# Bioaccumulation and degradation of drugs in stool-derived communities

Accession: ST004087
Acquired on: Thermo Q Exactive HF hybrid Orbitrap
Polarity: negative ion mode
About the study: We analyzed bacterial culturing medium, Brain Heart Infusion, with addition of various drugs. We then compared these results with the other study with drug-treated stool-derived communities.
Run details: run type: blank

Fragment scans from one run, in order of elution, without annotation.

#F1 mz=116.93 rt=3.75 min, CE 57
strong (>30%): 99.92 116.93

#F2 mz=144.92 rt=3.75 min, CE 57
strong (>30%): 115.92
medium (5-30%): 51.07 52.89 53.73 68.77 86.92 110.03

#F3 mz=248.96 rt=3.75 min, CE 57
strong (>30%): 51.95 61.91 67.30 68.99 99.93 104.60 112.99 179.45 186.62

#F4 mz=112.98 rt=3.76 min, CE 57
strong (>30%): 68.99
weak (<5%): 112.98

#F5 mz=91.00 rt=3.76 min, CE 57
strong (>30%): 50.09 52.81 54.25 56.06 61.18 63.86 64.64 67.29 78.77 82.54 83.04 84.77 86.91 90.73

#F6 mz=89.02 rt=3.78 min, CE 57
strong (>30%): 89.02

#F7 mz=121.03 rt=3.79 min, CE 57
strong (>30%): 121.03
medium (5-30%): 116.21 117.10

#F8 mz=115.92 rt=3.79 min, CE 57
strong (>30%): 99.92 115.92
medium (5-30%): 83.10 116.07
weak (<5%): 50.85 56.58 59.66 77.50 88.62 90.86 92.34

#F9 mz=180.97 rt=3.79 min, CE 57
strong (>30%): 68.99 92.92 112.98 136.91
medium (5-30%): 63.57 69.00 78.03 86.99 100.89 116.37 142.62 152.59

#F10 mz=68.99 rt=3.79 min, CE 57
strong (>30%): 68.99

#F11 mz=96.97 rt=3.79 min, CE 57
strong (>30%): 78.96
medium (5-30%): 96.96 96.97

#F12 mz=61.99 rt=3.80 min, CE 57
strong (>30%): 61.99

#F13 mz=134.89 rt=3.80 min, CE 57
strong (>30%): 50.32 50.81 67.53 75.81 106.05 125.05 134.78
